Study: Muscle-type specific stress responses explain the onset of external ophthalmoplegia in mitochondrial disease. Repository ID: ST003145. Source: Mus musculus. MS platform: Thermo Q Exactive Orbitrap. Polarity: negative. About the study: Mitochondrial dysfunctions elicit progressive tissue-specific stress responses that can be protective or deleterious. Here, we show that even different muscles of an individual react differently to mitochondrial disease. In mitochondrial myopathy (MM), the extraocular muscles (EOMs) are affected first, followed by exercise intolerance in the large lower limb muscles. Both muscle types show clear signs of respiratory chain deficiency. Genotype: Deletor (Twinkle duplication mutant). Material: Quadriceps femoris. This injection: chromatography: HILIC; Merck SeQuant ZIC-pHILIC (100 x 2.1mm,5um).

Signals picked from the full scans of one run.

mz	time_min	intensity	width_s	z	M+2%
271.192	2.39	1.7e6	6	-	-
300.182	2.39	7.0e5	5	-	-
156.097	2.39	5.2e5	12	-	-
135.594	2.41	1.4e6	6	-	-
183.103	2.41	8.5e5	15	-	-
135.971	2.41	4.7e5	8	-	-
191.108	2.41	4.0e5	10	-	-
145.124	2.41	3.0e5	7	-	-
115.077	2.43	3.4e6	6	-	-
129.056	2.43	2.6e6	8	-	-
165.056	2.43	2.2e6	6	-	-
232.192	2.43	1.1e6	6	-	-
174.060	2.43	9.1e5	5	-	-
121.077	2.45	7.0e6	5	-	-
128.084	2.45	5.3e6	5	-	-
243.160	2.45	3.2e6	3	-	-
157.087	2.45	2.8e6	5	-	-
59.014	2.45	2.4e6	7	-	-
114.069	2.45	2.1e6	3	-	-
257.176	2.45	2.0e6	5	-	-
149.061	2.45	1.8e6	6	-	-
143.090	2.45	1.7e6	5	-	-
143.071	2.45	1.5e6	6	-	-
229.145	2.45	1.4e6	8	-	-
190.145	2.45	1.3e6	7	-	-
159.103	2.45	1.1e6	5	-	-
185.082	2.45	1.0e6	6	-	-
187.098	2.45	9.6e5	5	-	-
150.098	2.45	8.8e5	8	-	-
173.118	2.45	8.4e5	5	-	-
199.098	2.45	5.1e5	21	-	-
136.082	2.45	5.0e5	6	-	-
112.986	2.45	4.7e5	8	-	-
56.996	2.47	6.6e6	9	-	-
190.055	2.47	2.9e6	5	-	-
131.071	2.47	2.4e6	5	-	-
135.045	2.47	2.0e6	6	-	-
185.001	2.47	6.4e5	7	-	-
399.100	2.47	3.2e5	5	-	-
151.040	2.49	9.8e5	15	-	-
85.030	2.49	4.7e5	40	-	-
115.040	2.49	3.0e5	8	-	-
145.984	2.51	1.4e6	144	-	-
84.009	2.51	1.2e6	56	-	-
336.895	2.51	4.0e5	33	-	-
59.997	2.51	3.6e5	13	-	-
122.968	2.53	7.8e6	29	-	-
61.005	2.55	3.1e6	6	-	-
440.887	2.55	8.9e5	16	-	-
100.002	2.55	7.7e5	32	-	-
117.056	2.57	7.1e5	17	-	-
294.904	2.59	5.6e6	75	-	-
312.914	2.59	1.7e6	41	-	-
612.799	2.59	5.9e5	74	-	-
60.980	2.61	8.0e6	5	-	-
184.968	2.61	5.4e6	79	-	-
334.897	2.61	3.7e6	57	-	-
138.020	2.61	8.9e5	9	-	-
172.992	2.61	6.7e5	7	-	-
268.924	2.61	5.1e5	21	-	-
60.021	2.61	4.9e5	31	-	-
91.029	2.61	2.7e5	20	-	-
129.017	2.61	2.4e5	13	-	-
272.922	2.63	3.3e6	50	-	-
378.886	2.63	9.4e5	29	-	-
56.996	2.64	6.7e6	9	-	-
206.950	2.64	4.2e6	80	-	-
356.904	2.64	1.3e6	43	-	-
250.940	2.64	8.0e5	23	-	-
146.025	2.64	5.1e5	13	-	-
103.077	2.66	4.7e6	23	1	-
506.832	2.68	9.2e5	48	-	-
229.935	2.68	3.6e5	22	-	-
59.014	2.72	2.8e6	24	-	-
149.001	2.72	2.0e6	15	-	-
484.850	2.72	7.5e5	61	-	-
179.012	2.72	5.1e5	19	-	-
96.989	2.72	2.8e5	18	-	-
122.968	2.74	7.7e6	40	-	-
56.996	2.74	6.7e6	18	-	-
80.012	2.74	4.6e6	7	-	-
367.882	2.74	7.2e5	20	-	-
59.996	2.74	5.4e5	30	-	-
87.045	2.74	3.3e5	56	-	-
135.066	2.74	2.1e5	8	-	-
140.978	2.76	1.7e6	59	-	-
91.022	2.76	1.0e6	20	-	-
166.054	2.76	7.3e5	31	-	-
546.824	2.76	4.5e5	28	-	-
400.868	2.78	3.9e6	65	-	-
60.998	2.78	1.9e6	21	-	-
103.015	2.78	2.0e5	16	-	-
60.997	2.80	1.9e6	13	-	-
60.988	2.80	1.9e6	11	-	-
60.980	2.82	8.2e6	8	-	-
347.886	2.86	1.3e6	68	-	-
218.103	2.86	1.3e6	9	-	-
124.002	2.86	1.1e6	64	-	-
166.954	2.86	3.5e5	7	-	-
73.030	2.86	3.4e5	16	-	-
129.017	2.86	3.1e5	7	-	-
116.072	2.86	2.5e5	8	-	-
80.012	2.88	4.7e6	53	-	-
284.268	2.88	2.0e5	6	-	-
389.877	2.90	3.7e5	15	-	-
121.032	2.90	3.4e5	12	-	-
440.861	2.92	1.3e6	36	-	-
89.061	2.92	5.7e5	28	-	-
60.981	2.94	6.8e6	9	-	-
189.943	2.96	4.6e5	32	-	-
96.970	2.98	2.4e5	9	-	-
101.025	2.98	2.4e5	5	-	-
60.022	3.01	3.6e5	12	-	-
60.981	3.05	6.2e6	5	-	-
295.907	3.07	2.6e5	8	-	-
179.012	3.07	2.1e5	6	-	-
462.868	3.09	3.3e5	13	-	-
163.061	3.11	3.2e5	14	-	-
56.996	3.15	5.2e6	13	-	-
71.012	3.17	1.0e6	30	-	-
115.002	3.17	6.2e5	29	-	-
176.976	3.17	4.3e5	27	-	-
59.025	3.17	3.0e5	42	-	-
190.944	3.19	3.0e5	5	-	-
62.997	3.21	7.0e6	8	-	-
121.041	3.21	3.6e6	18	-	-
103.041	3.21	2.2e5	25	-	-
188.944	3.23	2.3e5	12	-	-
115.040	3.23	2.3e5	11	-	-
61.006	3.27	7.2e6	20	-	-
74.991	3.27	1.4e6	15	-	-
135.066	3.27	3.3e5	14	-	-
60.980	3.29	4.7e6	9	-	-
188.986	3.31	2.2e6	13	-	-
60.999	3.31	1.3e6	8	-	-
60.980	3.33	6.6e6	14	-	-
61.006	3.33	2.1e6	12	-	-
59.025	3.33	3.1e5	27	-	-
98.950	3.33	3.0e5	8	-	-
62.997	3.38	7.8e6	13	-	-
121.041	3.38	4.6e6	8	-	-
56.996	3.38	3.9e6	18	-	-
59.014	3.38	2.6e6	8	-	-
165.041	3.38	3.4e5	32	-	-
336.895	3.38	2.7e5	11	-	-
75.016	3.38	2.5e5	15	-	-
61.006	3.46	5.4e6	7	-	-
60.010	3.46	3.0e5	14	-	-
462.868	3.48	3.1e5	21	-	-
75.027	3.50	8.5e5	7	-	-
239.060	3.54	3.1e5	30	-	-
100.986	3.58	7.9e6	6	-	-
61.006	3.58	7.8e6	13	-	-
121.030	3.58	4.5e6	14	-	-
121.041	3.60	7.1e6	13	-	-
59.014	3.60	3.1e6	9	-	-
135.971	3.64	9.1e5	11	-	-
115.077	3.64	2.2e5	15	-	-
59.014	3.66	3.5e6	13	-	-
154.087	3.66	5.0e5	12	-	-
117.056	3.68	1.4e6	8	-	-
241.073	3.68	5.3e5	5	-	-
135.045	3.70	5.0e6	3	-	-
135.092	3.70	4.1e6	5	-	-
142.100	3.70	3.2e6	5	-	-
143.071	3.70	2.7e6	6	-	-
151.040	3.70	2.5e6	3	-	-
150.097	3.70	1.9e6	5	-	-
237.125	3.70	1.7e6	6	-	-
143.090	3.70	1.7e6	5	-	-
131.071	3.70	1.7e6	5	-	-
157.087	3.70	1.5e6	5	-	-
164.113	3.70	9.7e5	5	-	-
237.091	3.70	9.2e5	5	-	-
201.113	3.70	8.3e5	5	-	-
173.082	3.70	7.1e5	7	-	-
149.061	3.70	7.0e5	5	-	-
190.055	3.72	7.6e6	5	-	-
129.056	3.72	5.5e6	5	-	-
128.084	3.72	5.3e6	5	-	-
125.036	3.72	5.2e6	5	-	-
126.936	3.72	5.1e6	5	-	-
243.160	3.72	4.0e6	5	1	-
128.933	3.72	3.7e6	5	-	-
77.040	3.72	3.7e6	5	-	-
134.047	3.72	2.7e6	5	-	-
178.051	3.72	2.5e6	5	-	-
122.038	3.72	2.0e6	5	-	-
241.083	3.72	1.9e6	5	-	-
175.073	3.72	1.8e6	5	-	-
257.176	3.72	1.6e6	5	-	-
93.035	3.72	1.6e6	5	-	-
176.039	3.72	1.4e6	5	-	-
87.045	3.72	1.4e6	3	-	-
133.087	3.72	1.3e6	3	-	-
186.114	3.72	1.2e6	5	-	-
142.082	3.72	1.1e6	5	-	-
99.009	3.72	1.1e6	5	-	-
129.020	3.72	1.1e6	6	-	-
121.578	3.72	1.1e6	5	-	-
135.074	3.72	9.6e5	5	-	-
159.103	3.72	9.5e5	5	-	-
187.109	3.72	8.9e5	3	-	-
171.066	3.72	8.2e5	6	-	-
145.087	3.72	7.4e5	5	-	-
217.119	3.72	7.1e5	5	-	-
273.171	3.72	6.1e5	6	-	-
171.103	3.72	6.1e5	6	-	-
159.066	3.72	6.0e5	5	-	-
163.061	3.72	3.3e5	22	-	-
67.030	3.74	6.3e6	6	-	-
188.002	3.74	1.0e6	5	-	-
85.030	3.74	7.9e5	10	-	-
151.051	3.74	4.2e5	5	-	-
114.069	3.75	2.3e6	8	-	-
229.145	3.75	1.6e6	7	-	-
56.996	3.77	4.7e6	10	-	-
60.942	3.77	8.0e5	17	-	-
73.030	3.77	3.9e5	28	-	-
192.034	3.79	2.4e5	5	-	-
60.980	3.81	5.0e6	8	-	-
294.904	3.81	4.0e6	70	-	-
440.886	3.81	6.1e5	14	-	-
612.799	3.81	4.3e5	36	-	-
546.824	3.81	3.1e5	6	-	-
229.935	3.81	2.8e5	10	-	-
122.968	3.83	5.6e6	19	-	-
389.877	3.83	2.2e5	7	-	-
60.980	3.85	8.1e6	8	-	-
56.996	3.85	5.2e6	8	-	-
60.988	3.85	1.8e6	9	-	-
189.943	3.85	4.3e5	11	-	-
188.944	3.85	2.9e5	13	-	-
61.006	3.87	8.2e6	13	-	-
400.868	3.87	2.1e6	69	-	-
162.023	3.91	8.6e5	7	-	-
115.040	3.93	1.8e6	9	-	-
100.002	3.93	6.0e5	34	-	-
102.990	3.93	2.2e5	7	-	-
103.041	3.97	3.5e6	11	-	-
484.850	3.97	5.4e5	57	-	-
140.978	4.01	1.2e6	22	-	-
347.886	4.01	1.0e6	28	-	-
60.988	4.03	1.1e6	11	-	-
61.012	4.03	7.3e5	4	-	-
60.998	4.05	1.6e6	6	-	-
367.882	4.05	5.2e5	37	-	-
129.019	4.05	3.5e5	14	-	-
60.981	4.07	8.1e6	7	-	-
204.067	4.07	6.1e5	9	-	-
140.978	4.09	1.2e6	71	-	-
227.067	4.09	6.2e5	11	-	-
103.077	4.09	2.9e5	20	-	-
101.989	4.09	2.4e5	8	-	-
135.066	4.09	2.4e5	20	-	-
268.924	4.10	3.8e5	36	-	-
111.020	4.12	6.5e5	11	-	-
60.010	4.16	8.9e5	9	-	-
399.100	4.18	5.4e5	16	-	-
143.108	4.22	4.4e5	28	-	-
131.071	4.22	2.3e5	11	-	-
336.895	4.24	3.3e5	15	-	-
61.006	4.26	6.9e6	6	-	-
212.002	4.28	1.5e6	13	-	-
188.944	4.28	3.3e5	15	-	-
117.056	4.30	2.3e5	12	-	-
132.013	4.32	4.1e5	9	-	-
127.040	4.32	3.4e5	13	-	-
262.067	4.34	4.7e5	16	-	-
240.086	4.36	1.3e6	13	-	-
57.976	4.36	6.3e5	13	-	-
59.014	4.38	3.4e6	35	-	-
73.030	4.40	1.4e6	13	-	-
129.019	4.40	3.1e5	18	-	-
188.935	4.44	3.4e5	8	-	-
122.968	4.46	5.3e6	14	-	-
121.030	4.46	4.5e6	49	-	-
91.040	4.46	4.0e5	21	-	-
56.996	4.49	4.8e6	11	-	-
59.014	4.51	2.5e6	9	-	-
115.040	4.51	2.7e5	18	-	-
130.051	4.53	6.0e5	16	-	-
229.935	4.55	2.0e5	23	-	-
134.047	4.59	2.0e6	15	-	-
145.984	4.59	1.2e6	62	-	-
129.019	4.59	6.6e5	11	-	-
110.976	4.61	1.0e6	14	-	-
129.020	4.65	8.5e5	9	-	-
56.996	4.67	4.7e6	12	-	-
189.943	4.67	2.6e5	14	-	-
60.980	4.69	7.4e6	5	-	-
367.883	4.69	4.4e5	9	-	-
107.061	4.69	3.3e5	21	-	-
215.129	4.71	3.9e5	19	-	-
188.935	4.73	3.3e5	20	-	-
60.930	4.79	4.1e5	53	-	-
166.018	4.81	6.1e5	23	-	-
250.940	4.81	3.9e5	72	-	-
440.886	4.83	3.2e5	22	-	-
59.014	4.85	2.9e6	30	-	-
103.015	4.85	2.2e5	15	-	-
59.025	4.87	3.6e5	40	-	-
103.041	4.90	3.2e6	29	-	-
163.061	4.92	3.1e5	37	-	-
101.061	5.00	3.4e5	8	-	-
112.052	5.04	3.6e6	5	-	-
367.882	5.06	4.3e5	16	-	-
61.007	5.08	1.3e6	15	-	-
168.067	5.08	5.2e5	19	-	-
112.052	5.12	6.7e6	5	-	-
166.054	5.12	7.5e5	69	-	-
91.040	5.12	3.8e5	21	-	-
61.006	5.14	8.2e6	16	-	-
60.980	5.14	5.3e6	3	-	-
250.940	5.14	2.8e5	7	-	-
61.057	5.18	4.1e5	41	-	-
189.943	5.18	3.6e5	14	-	-
89.047	5.20	3.5e6	12	-	-
89.002	5.20	2.8e6	8	-	-
289.141	5.20	1.1e6	17	-	-
215.129	5.20	2.9e5	12	-	-
135.971	5.20	2.4e5	7	-	-
89.014	5.23	4.7e5	20	-	-
187.048	5.27	4.5e5	10	-	-
89.041	5.27	3.9e5	5	-	-
227.202	5.27	3.5e5	36	-	-
89.008	5.29	3.0e5	7	-	-
250.940	5.29	2.5e5	10	-	-
60.981	5.31	3.4e6	14	-	-
121.041	5.31	1.1e6	40	-	-
75.009	5.31	3.3e5	20	-	-
196.029	5.33	9.6e5	19	-	-
181.051	5.37	2.9e6	29	1	-
189.046	5.39	2.8e5	5	-	-
89.002	5.43	5.8e6	7	-	-
186.046	5.43	5.6e6	49	1	30
89.028	5.43	4.9e6	7	-	-
89.047	5.43	4.3e6	6	-	-
204.064	5.43	5.9e5	14	-	-
122.968	5.45	3.7e6	38	-	-
147.045	5.45	3.2e5	10	-	-
60.021	5.45	3.1e5	13	-	-
89.015	5.47	1.3e6	6	-	-
160.062	5.47	8.5e5	40	-	-
248.054	5.49	4.4e5	16	-	-
56.996	5.51	3.9e6	22	-	-
60.981	5.53	5.0e6	8	-	-
61.006	5.54	6.4e6	6	-	-
111.020	5.54	4.8e6	16	-	-
371.009	5.56	4.8e5	12	-	-
243.062	5.58	3.4e6	16	-	-
265.044	5.58	2.1e6	15	-	-
327.045	5.58	8.6e5	9	-	-
135.971	5.58	5.3e5	11	-	-
130.087	5.58	4.0e5	22	-	-
87.045	5.60	1.5e6	14	-	-
305.037	5.60	1.4e6	15	-	-
221.012	5.60	7.3e5	20	-	-
225.098	5.62	3.6e6	14	-	-
178.018	5.62	7.7e5	21	-	-
233.084	5.62	7.5e5	18	-	-
157.048	5.64	1.1e6	14	-	-
333.094	5.64	7.3e5	16	-	-
196.083	5.64	6.7e5	8	-	-
219.049	5.66	6.4e5	14	-	-
60.998	5.68	1.7e6	8	-	-
72.993	5.68	7.6e5	16	-	-
85.030	5.68	7.0e5	36	-	-
80.965	5.68	4.5e5	18	-	-
75.009	5.70	3.2e5	11	-	-
71.014	5.72	2.7e6	28	-	-
88.934	5.72	9.0e5	36	-	-
58.006	5.76	5.0e5	9	-	-
189.058	5.78	7.4e5	20	-	-
89.048	5.82	6.8e6	6	-	-
61.006	5.82	4.1e6	6	-	-
89.114	5.82	9.3e5	23	-	-
60.980	5.84	5.7e6	9	-	-
89.036	5.84	9.1e5	12	-	-
101.025	5.84	7.6e5	58	-	-
56.996	5.88	3.2e6	71	-	-
173.007	5.88	6.7e5	34	-	-
187.038	5.91	4.6e5	17	-	-
89.030	5.93	3.3e6	13	-	-
89.033	5.93	1.4e6	10	-	-
179.056	5.95	4.8e6	21	-	-
129.017	5.95	2.9e6	41	-	-
201.038	5.97	1.6e6	33	-	-
92.032	5.97	6.0e5	30	-	-
87.009	5.99	2.7e6	41	-	-
302.970	5.99	7.3e5	15	-	-
61.006	6.01	5.9e6	9	-	-
89.030	6.01	2.7e6	8	-	-
89.034	6.01	1.4e6	14	-	-
89.115	6.01	1.1e6	19	-	-
219.014	6.01	9.6e5	15	-	-
134.024	6.01	7.0e5	16	-	-
236.998	6.01	6.9e5	12	-	-
225.063	6.01	4.6e5	7	-	-
103.041	6.03	4.7e6	7	-	-
